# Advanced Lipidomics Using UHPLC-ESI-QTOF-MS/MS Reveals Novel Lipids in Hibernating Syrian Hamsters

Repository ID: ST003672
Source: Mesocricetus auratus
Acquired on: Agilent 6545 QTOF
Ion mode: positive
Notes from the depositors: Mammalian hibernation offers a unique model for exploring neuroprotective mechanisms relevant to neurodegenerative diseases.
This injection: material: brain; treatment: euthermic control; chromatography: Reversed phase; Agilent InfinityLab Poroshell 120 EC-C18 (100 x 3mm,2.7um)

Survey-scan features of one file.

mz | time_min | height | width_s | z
327.080 | 0.69 | 1.3e5 | 4 | 1
305.098 | 0.69 | 8.0e4 | 4 | -
363.151 | 0.69 | 1.6e4 | 4 | -
148.061 | 0.70 | 1.8e5 | 4 | 1
292.103 | 0.70 | 1.6e4 | 3 | -
384.116 | 0.70 | 1.5e4 | 4 | -
275.053 | 0.70 | 1.4e4 | 3 | -
276.144 | 0.70 | 7.8e3 | 4 | -
248.113 | 0.70 | 7.4e3 | 4 | -
130.050 | 0.72 | 1.5e5 | 4 | 1
102.055 | 0.72 | 7.4e4 | 3 | 1
282.118 | 0.72 | 2.5e4 | 3 | -
134.045 | 0.72 | 1.4e4 | 4 | -
332.095 | 0.72 | 1.2e4 | 3 | -
113.000 | 0.72 | 9.7e3 | 4 | -
147.077 | 0.72 | 9.0e3 | 8 | -
170.081 | 0.72 | 8.8e3 | 3 | -
261.144 | 0.72 | 8.8e3 | 3 | -
132.077 | 0.74 | 1.1e6 | 3 | 1
162.113 | 0.74 | 2.2e5 | 3 | -
126.022 | 0.74 | 4.1e4 | 4 | -
160.133 | 0.74 | 2.3e4 | 6 | -
114.066 | 0.74 | 1.4e4 | 9 | -
520.333 | 0.74 | 1.1e4 | 4 | -
564.359 | 0.74 | 1.1e4 | 6 | -
146.117 | 0.74 | 1.0e4 | 6 | -
608.385 | 0.74 | 9.0e3 | 6 | -
652.411 | 0.74 | 7.4e3 | 3 | -
104.108 | 0.75 | 6.5e6 | 5 | 1
134.118 | 0.75 | 6.7e4 | 5 | 1
170.033 | 0.75 | 4.6e4 | 3 | 1
221.186 | 0.75 | 4.1e4 | 3 | 1
453.210 | 0.75 | 3.2e4 | 3 | 1
409.184 | 0.75 | 3.2e4 | 3 | 1
497.236 | 0.75 | 3.1e4 | 3 | 1
136.048 | 0.75 | 2.8e4 | 3 | -
541.262 | 0.75 | 2.5e4 | 3 | 1
365.157 | 0.75 | 2.1e4 | 3 | 1
307.044 | 0.75 | 2.1e4 | 5 | 1
585.288 | 0.75 | 1.9e4 | 3 | -
629.314 | 0.75 | 1.4e4 | 3 | -
102.092 | 0.75 | 1.3e4 | 7 | -
207.014 | 0.75 | 1.1e4 | 4 | -
476.307 | 0.75 | 1.1e4 | 5 | -
201.934 | 0.75 | 9.8e3 | 3 | -
673.340 | 0.75 | 9.4e3 | 3 | -
185.960 | 0.75 | 9.2e3 | 3 | -
191.041 | 0.75 | 8.9e3 | 3 | -
432.281 | 0.75 | 7.6e3 | 6 | -
137.046 | 0.77 | 7.8e4 | 5 | 1
136.940 | 0.77 | 1.4e4 | 4 | -
321.131 | 0.77 | 1.2e4 | 4 | -
156.042 | 0.77 | 1.1e4 | 6 | -
222.988 | 0.77 | 9.8e3 | 4 | -
123.055 | 0.79 | 3.5e4 | 4 | 1
120.081 | 0.82 | 1.9e4 | 4 | 1
331.117 | 0.84 | 3.6e4 | 4 | 1
293.161 | 0.84 | 3.0e4 | 4 | 1
351.214 | 0.84 | 2.5e4 | 4 | 1
184.073 | 0.87 | 4.3e4 | 19 | 1
316.212 | 0.89 | 1.2e4 | 4 | 1
175.119 | 1.02 | 6.7e4 | 32 | 1
473.266 | 1.07 | 8.0e5 | 4 | 1
415.212 | 1.07 | 1.0e5 | 4 | 1
432.238 | 1.07 | 4.1e4 | 4 | 1
119.090 | 1.07 | 2.2e4 | 210 | 1
156.077 | 1.14 | 1.2e4 | 38 | -
110.071 | 1.15 | 1.0e4 | 40 | -
222.112 | 1.24 | 3.4e4 | 164 | -
391.270 | 1.34 | 8.0e3 | 4 | 1
297.242 | 1.37 | 1.1e4 | 6 | 1
279.232 | 1.37 | 8.6e3 | 15 | 1
355.295 | 1.37 | 8.5e3 | 10 | 1
417.286 | 1.45 | 1.8e4 | 6 | 1
475.339 | 1.45 | 1.2e4 | 5 | 1
244.264 | 1.49 | 1.7e4 | 6 | 1
118.087 | 1.50 | 4.3e5 | 211 | -
194.118 | 1.50 | 7.6e3 | 210 | -
227.175 | 1.60 | 8.8e3 | 188 | -
372.311 | 1.62 | 1.3e4 | 5 | -
304.286 | 1.64 | 2.3e4 | 4 | 1
431.348 | 1.72 | 1.6e4 | 6 | 1
224.128 | 1.74 | 6.7e4 | 163 | -
491.384 | 1.79 | 1.5e4 | 5 | 1
596.356 | 1.80 | 2.5e4 | 5 | 1
610.371 | 1.85 | 4.4e4 | 4 | 1
433.331 | 1.85 | 7.7e3 | 6 | 1
419.301 | 1.90 | 7.6e3 | 5 | 1
225.131 | 1.92 | 9.6e3 | 163 | -
494.324 | 1.95 | 1.3e4 | 8 | 1
554.309 | 1.95 | 1.0e4 | 5 | 1
638.402 | 1.99 | 7.4e3 | 5 | 1
315.264 | 2.00 | 2.0e4 | 6 | 1
448.343 | 2.00 | 1.0e4 | 5 | 1
544.340 | 2.00 | 7.8e3 | 5 | 1
526.292 | 2.04 | 1.6e4 | 4 | 1
666.433 | 2.05 | 8.5e3 | 5 | 1
491.384 | 2.07 | 9.4e3 | 4 | 1
288.290 | 2.09 | 1.1e5 | 5 | 1
568.340 | 2.09 | 2.8e4 | 5 | 1
652.418 | 2.09 | 1.7e4 | 5 | 1
502.293 | 2.10 | 2.0e4 | 4 | 1
104.107 | 2.12 | 1.2e4 | 8 | 1
465.355 | 2.14 | 4.1e4 | 6 | 1
407.302 | 2.14 | 2.8e4 | 5 | 1
433.329 | 2.14 | 1.4e4 | 6 | 1
544.340 | 2.15 | 5.8e4 | 5 | 1
340.259 | 2.15 | 1.2e4 | 313 | -
342.300 | 2.17 | 4.8e4 | 5 | 1
526.293 | 2.17 | 4.3e4 | 5 | 1
626.330 | 2.19 | 9.5e3 | 7 | 1
272.295 | 2.19 | 7.8e3 | 8 | 1
666.434 | 2.20 | 1.9e4 | 6 | 1
341.279 | 2.22 | 1.6e4 | 8 | -
520.339 | 2.22 | 1.1e4 | 5 | 1
502.293 | 2.25 | 3.6e4 | 5 | 1
433.317 | 2.32 | 3.4e4 | 7 | 1
459.344 | 2.32 | 1.6e4 | 7 | 1
491.371 | 2.34 | 5.1e4 | 7 | 1
473.374 | 2.35 | 1.4e4 | 5 | 1
923.012 | 2.35 | 7.3e3 | 492 | -
368.316 | 2.39 | 4.7e4 | 6 | 1
496.340 | 2.40 | 1.6e5 | 5 | 1
400.343 | 2.40 | 6.0e4 | 5 | 1
518.322 | 2.40 | 7.8e3 | 4 | 1
332.318 | 2.42 | 7.6e3 | 5 | 1
329.280 | 2.49 | 4.0e4 | 5 | 1
288.290 | 2.50 | 1.2e5 | 5 | 1
922.010 | 2.50 | 3.7e4 | 492 | -
454.292 | 2.50 | 1.6e4 | 5 | 1
300.289 | 2.52 | 1.8e4 | 6 | 1
282.279 | 2.52 | 8.1e3 | 6 | 1
580.360 | 2.54 | 1.9e4 | 6 | 1
317.247 | 2.55 | 9.7e3 | 5 | 1
594.376 | 2.57 | 2.5e4 | 6 | 1
522.356 | 2.59 | 1.1e5 | 5 | 1
426.358 | 2.59 | 5.6e4 | 6 | 1
580.408 | 2.59 | 7.6e3 | 5 | 1
496.341 | 2.60 | 1.2e6 | 4 | 1
554.393 | 2.60 | 1.1e5 | 4 | 1
518.322 | 2.60 | 7.8e4 | 4 | 1
104.107 | 2.60 | 1.3e4 | 6 | 1
624.387 | 2.62 | 1.6e4 | 5 | 1
480.309 | 2.69 | 1.1e5 | 5 | 1
454.293 | 2.69 | 5.6e4 | 5 | 1
638.403 | 2.69 | 2.7e4 | 5 | 1
502.290 | 2.69 | 1.7e4 | 5 | 1
410.374 | 2.69 | 7.8e3 | 5 | 1
476.275 | 2.70 | 9.6e3 | 5 | 1
355.296 | 2.72 | 3.3e4 | 7 | 1
530.324 | 2.75 | 1.1e4 | 4 | 1
522.356 | 2.77 | 4.8e5 | 5 | 1
580.408 | 2.77 | 2.8e4 | 5 | 1
544.338 | 2.77 | 2.6e4 | 5 | 1
104.107 | 2.77 | 8.3e3 | 6 | -
582.340 | 2.79 | 2.4e4 | 5 | 1
596.356 | 2.80 | 1.7e4 | 5 | 1
610.335 | 2.84 | 8.9e3 | 6 | 1
646.408 | 2.84 | 8.4e3 | 5 | 1
343.296 | 2.85 | 2.3e4 | 6 | 1
583.326 | 2.85 | 7.8e3 | 4 | 1
480.309 | 2.87 | 9.4e4 | 5 | 1
502.290 | 2.87 | 1.5e4 | 5 | 1
526.314 | 2.90 | 2.1e4 | 5 | 1
530.324 | 2.90 | 1.3e4 | 5 | 1
491.384 | 2.95 | 1.5e4 | 6 | 1
455.313 | 2.97 | 1.2e4 | 7 | 1
433.331 | 2.97 | 1.1e4 | 7 | 1
316.321 | 3.00 | 8.6e4 | 6 | 1
493.386 | 3.00 | 5.0e4 | 5 | 1
435.333 | 3.00 | 2.7e4 | 5 | 1
660.423 | 3.00 | 1.3e4 | 5 | 1
461.360 | 3.00 | 1.0e4 | 5 | 1
467.384 | 3.05 | 2.0e4 | 4 | 1
370.332 | 3.07 | 5.3e4 | 5 | 1
438.298 | 3.07 | 1.6e4 | 5 | 1
300.289 | 3.19 | 1.9e4 | 5 | 1
402.357 | 3.20 | 7.4e3 | 122 | 1
464.314 | 3.22 | 2.6e4 | 6 | 1
428.374 | 3.27 | 5.2e4 | 5 | 1
524.371 | 3.27 | 2.2e4 | 4 | 1
491.384 | 3.32 | 2.7e4 | 5 | 1
415.321 | 3.32 | 1.1e4 | 5 | 1
455.313 | 3.34 | 7.5e3 | 5 | 1
326.305 | 3.35 | 2.1e4 | 5 | 1
384.358 | 3.35 | 1.0e4 | 5 | -
357.311 | 3.37 | 5.0e4 | 5 | 1
608.392 | 3.37 | 1.3e4 | 5 | 1
482.324 | 3.37 | 8.5e3 | 6 | 1
622.408 | 3.40 | 1.6e4 | 6 | 1
454.389 | 3.40 | 1.2e4 | 6 | 1
316.321 | 3.44 | 5.9e4 | 5 | 1
566.345 | 3.44 | 9.9e3 | 6 | 1
524.372 | 3.45 | 2.9e5 | 5 | 1
546.353 | 3.45 | 1.8e4 | 5 | 1
582.424 | 3.45 | 1.4e4 | 5 | 1
104.107 | 3.45 | 8.5e3 | 5 | -
508.340 | 3.49 | 4.6e4 | 5 | 1
580.361 | 3.49 | 9.7e3 | 6 | 1
530.321 | 3.49 | 8.4e3 | 5 | 1
482.324 | 3.55 | 1.5e5 | 5 | 1
353.266 | 3.55 | 2.9e4 | 6 | 1
504.306 | 3.55 | 2.6e4 | 5 | 1
331.284 | 3.55 | 2.5e4 | 5 | 1
526.288 | 3.55 | 1.1e4 | 5 | 1
727.600 | 3.55 | 1.1e4 | 6 | 1
313.274 | 3.55 | 8.8e3 | 5 | 1
550.387 | 3.57 | 1.9e4 | 5 | 1
470.399 | 3.62 | 7.9e3 | 7 | 1
508.340 | 3.65 | 1.9e4 | 5 | 1
491.385 | 3.69 | 1.6e4 | 5 | 1
632.392 | 3.72 | 1.2e4 | 5 | 1
444.379 | 3.74 | 2.4e4 | 6 | 1
688.454 | 3.77 | 1.0e4 | 5 | 1
646.408 | 3.87 | 9.5e3 | 4 | 1
466.329 | 3.90 | 2.0e4 | 5 | 1
444.379 | 3.92 | 2.5e4 | 6 | 1
824.564 | 3.93 | 1.9e4 | 5 | 1
808.569 | 3.98 | 1.5e4 | 13 | -
381.297 | 4.20 | 1.1e4 | 4 | -
497.395 | 4.30 | 1.1e4 | 4 | 1
372.347 | 4.30 | 8.3e3 | 5 | 1
788.543 | 4.32 | 1.3e4 | 12 | 1
341.305 | 4.32 | 1.1e4 | 5 | 1
381.297 | 4.33 | 6.1e4 | 7 | 1
359.316 | 4.33 | 3.6e4 | 5 | 1
391.284 | 4.33 | 2.7e4 | 6 | 1
376.342 | 4.33 | 1.4e4 | 5 | 1
149.023 | 4.33 | 7.8e3 | 14 | -
449.337 | 4.35 | 1.1e4 | 56 | 1
367.336 | 4.38 | 4.0e4 | 6 | 1
385.346 | 4.38 | 1.6e4 | 5 | 1
371.316 | 4.42 | 1.5e4 | 20 | 1
401.342 | 4.45 | 2.1e5 | 5 | 1
823.657 | 4.45 | 2.8e4 | 4 | 1
806.553 | 4.45 | 8.7e3 | 32 | 1
764.543 | 4.50 | 9.3e3 | 10 | 1
788.543 | 4.53 | 9.6e3 | 6 | -
399.325 | 4.57 | 8.0e3 | 4 | 1
788.543 | 4.70 | 8.4e3 | 5 | 1
368.425 | 4.72 | 2.4e4 | 54 | -
790.558 | 4.72 | 1.2e4 | 10 | 1
581.452 | 4.72 | 1.1e4 | 6 | 1
776.581 | 4.95 | 1.1e5 | 6 | 1
814.557 | 5.03 | 1.8e4 | 8 | 1
850.628 | 5.03 | 1.6e4 | 7 | 1
802.595 | 5.03 | 1.1e4 | 7 | 1
1087.024 | 5.03 | 7.5e3 | 5 | 2
1065.041 | 5.05 | 1.0e4 | 5 | 2
654.577 | 5.05 | 1.0e4 | 7 | 1
139.123 | 5.13 | 1.0e4 | 315 | -
792.576 | 5.20 | 2.0e5 | 5 | 1
776.580 | 5.20 | 1.2e5 | 7 | 1
798.562 | 5.20 | 8.3e3 | 11 | -
818.590 | 5.22 | 1.0e4 | 16 | 1
774.564 | 5.30 | 5.5e4 | 10 | 1
802.595 | 5.30 | 9.1e3 | 11 | 1
657.235 | 5.53 | 2.4e4 | 6 | 1
941.475 | 5.53 | 1.2e4 | 6 | 2
1181.751 | 5.53 | 8.8e3 | 6 | 1
952.467 | 5.53 | 8.3e3 | 7 | 2
820.605 | 5.65 | 8.4e3 | 23 | 1
804.610 | 5.78 | 8.5e3 | 6 | 1
429.373 | 5.80 | 2.4e4 | 6 | 1
675.543 | 5.92 | 8.3e3 | 6 | 1
111.092 | 5.95 | 1.4e4 | 340 | -
102.128 | 5.97 | 2.5e4 | 175 | -
599.504 | 6.03 | 5.5e4 | 6 | 1
881.515 | 6.03 | 2.2e4 | 6 | 1
859.533 | 6.03 | 1.8e4 | 6 | 1
903.497 | 6.03 | 9.8e3 | 6 | 1
776.580 | 6.10 | 2.5e4 | 12 | 1
820.606 | 6.12 | 1.4e4 | 7 | 1
804.610 | 6.12 | 8.4e3 | 11 | 1
625.519 | 6.15 | 1.7e4 | 7 | 1
1568.864 | 6.20 | 9.1e3 | 6 | 1
1546.882 | 6.20 | 8.3e3 | 6 | 1
589.462 | 6.23 | 1.7e5 | 6 | 1
531.408 | 6.23 | 3.1e4 | 7 | 1
553.389 | 6.23 | 8.3e3 | 7 | 1
125.107 | 6.30 | 2.0e4 | 382 | -
383.330 | 6.32 | 1.3e4 | 6 | 1
744.598 | 6.38 | 9.2e3 | 7 | 1
854.569 | 6.38 | 9.1e3 | 7 | 1
726.588 | 6.38 | 8.2e3 | 6 | 1
780.553 | 6.53 | 7.8e3 | 8 | 1
830.568 | 6.62 | 7.7e3 | 7 | 1
728.603 | 6.63 | 3.4e4 | 6 | 1
750.585 | 6.63 | 1.3e4 | 6 | 1
385.346 | 6.68 | 4.0e4 | 6 | 1
577.519 | 6.98 | 1.6e4 | 10 | 1
640.587 | 7.20 | 1.5e4 | 23 | 1
725.557 | 7.21 | 2.5e4 | 7 | 1
443.305 | 7.21 | 8.6e3 | 18 | -
429.289 | 7.21 | 7.8e3 | 18 | -
945.617 | 7.23 | 1.0e4 | 5 | 1
703.577 | 7.25 | 8.8e5 | 7 | 1
627.535 | 7.25 | 1.4e5 | 6 | 1
887.564 | 7.25 | 4.3e4 | 7 | 1
931.528 | 7.25 | 2.0e4 | 7 | 1
904.591 | 7.25 | 9.8e3 | 7 | 1
756.553 | 7.25 | 7.6e3 | 15 | 1
909.547 | 7.26 | 9.1e4 | 6 | 1
577.519 | 7.26 | 3.7e4 | 8 | 1
598.486 | 7.26 | 1.5e4 | 7 | 1
656.539 | 7.26 | 1.4e4 | 7 | 1
771.514 | 7.28 | 1.9e4 | 6 | 1
395.305 | 7.28 | 1.2e4 | 16 | 1
423.336 | 7.28 | 8.2e3 | 18 | 1
369.351 | 7.30 | 1.1e4 | 8 | 1
706.540 | 7.31 | 6.8e5 | 8 | 1
764.591 | 7.31 | 1.0e5 | 7 | 1
836.545 | 7.33 | 3.2e5 | 13 | 1
858.526 | 7.33 | 9.8e4 | 11 | 1
800.636 | 7.33 | 1.3e4 | 7 | 1
409.320 | 7.33 | 9.5e3 | 19 | 1
880.507 | 7.36 | 2.5e4 | 15 | 1
784.510 | 7.36 | 1.3e4 | 17 | 1
762.528 | 7.38 | 3.8e4 | 19 | 1
892.617 | 7.38 | 1.2e4 | 7 | 1
902.489 | 7.38 | 1.1e4 | 18 | 1
894.599 | 7.38 | 1.0e4 | 9 | 1
700.572 | 7.40 | 9.1e3 | 7 | 1
758.625 | 7.41 | 1.7e4 | 8 | 1
536.503 | 7.41 | 1.3e4 | 6 | 1
518.493 | 7.41 | 8.0e3 | 6 | 1
806.572 | 7.43 | 1.8e6 | 10 | 1
594.557 | 7.43 | 5.0e4 | 7 | 1
722.554 | 7.43 | 1.1e4 | 8 | 1
864.625 | 7.45 | 7.0e5 | 8 | 1
828.552 | 7.45 | 9.9e4 | 8 | 1
729.591 | 7.55 | 1.7e5 | 8 | 1
751.572 | 7.55 | 1.7e4 | 10 | 1
732.556 | 7.56 | 1.1e6 | 12 | 1
790.609 | 7.56 | 4.8e5 | 12 | 1
754.536 | 7.56 | 6.5e4 | 13 | 1
788.544 | 7.61 | 5.2e4 | 19 | 1
810.525 | 7.61 | 1.4e4 | 17 | 1
844.617 | 7.63 | 8.1e3 | 8 | 1
832.586 | 7.65 | 2.0e5 | 8 | 1
890.639 | 7.65 | 8.6e4 | 8 | 1
840.554 | 7.65 | 8.7e3 | 9 | 1
764.524 | 7.66 | 4.5e5 | 8 | 1
786.505 | 7.66 | 7.9e4 | 7 | 1
822.576 | 7.66 | 5.3e4 | 7 | 1
854.567 | 7.66 | 1.7e4 | 8 | 1
808.486 | 7.68 | 2.1e4 | 8 | 1
868.617 | 7.68 | 8.4e3 | 7 | 1
748.569 | 7.75 | 1.6e4 | 9 | 1
784.637 | 7.76 | 2.6e4 | 8 | 1
782.572 | 7.78 | 2.5e6 | 8 | 1
840.625 | 7.78 | 8.4e5 | 8 | 1
804.552 | 7.78 | 1.7e5 | 8 | 1
820.525 | 7.78 | 9.1e3 | 8 | 1
812.538 | 7.85 | 1.9e4 | 18 | 1
790.539 | 7.86 | 7.9e4 | 9 | 1
705.590 | 7.86 | 1.1e4 | 9 | 1
808.586 | 7.98 | 3.1e5 | 9 | 1
758.571 | 8.00 | 6.9e5 | 9 | 1
816.624 | 8.00 | 2.0e5 | 8 | 1
866.639 | 8.00 | 8.2e4 | 7 | 1
780.551 | 8.00 | 4.0e4 | 8 | 1
830.567 | 8.00 | 1.7e4 | 9 | 1
716.522 | 8.00 | 1.4e4 | 10 | 1
740.523 | 8.01 | 1.9e5 | 8 | 1
762.507 | 8.01 | 3.1e4 | 8 | 1
747.565 | 8.01 | 1.9e4 | 9 | -
798.575 | 8.01 | 1.4e4 | 8 | 1
784.487 | 8.01 | 1.1e4 | 9 | 1
717.590 | 8.06 | 1.5e4 | 9 | 1
778.608 | 8.15 | 9.3e3 | 11 | 1
720.554 | 8.16 | 7.3e4 | 9 | 1
881.564 | 8.18 | 7.6e3 | 16 | 1
766.539 | 8.23 | 1.1e5 | 9 | 1
784.585 | 8.23 | 4.9e4 | 10 | 1
789.531 | 8.23 | 8.3e3 | 9 | -
810.506 | 8.25 | 8.8e3 | 11 | 1
111.092 | 8.31 | 1.4e4 | 105 | -
125.107 | 8.36 | 2.0e4 | 106 | -
746.570 | 8.45 | 9.8e4 | 11 | 1
742.538 | 8.48 | 8.0e3 | 11 | 1
804.622 | 8.51 | 1.5e4 | 8 | 1
139.123 | 8.51 | 9.8e3 | 108 | -
748.529 | 8.55 | 2.6e5 | 9 | 1
784.585 | 8.55 | 4.6e4 | 11 | 1
770.510 | 8.55 | 4.3e4 | 9 | 1
806.580 | 8.55 | 3.1e4 | 7 | 1
792.491 | 8.55 | 1.7e4 | 9 | 1
842.638 | 8.55 | 1.4e4 | 7 | 1
808.585 | 8.56 | 6.3e4 | 10 | 1
866.638 | 8.56 | 1.5e4 | 7 | 1
778.538 | 8.58 | 8.9e3 | 10 | 1
605.550 | 8.66 | 1.3e4 | 10 | 1
772.585 | 8.70 | 9.1e3 | 15 | 1
718.574 | 8.71 | 1.1e4 | 15 | 1
796.585 | 8.73 | 1.3e4 | 10 | 1
774.544 | 8.76 | 8.2e4 | 11 | 1
796.525 | 8.76 | 1.4e4 | 11 | 1
832.596 | 8.78 | 9.4e3 | 9 | 1
766.581 | 8.80 | 1.6e5 | 9 | 1
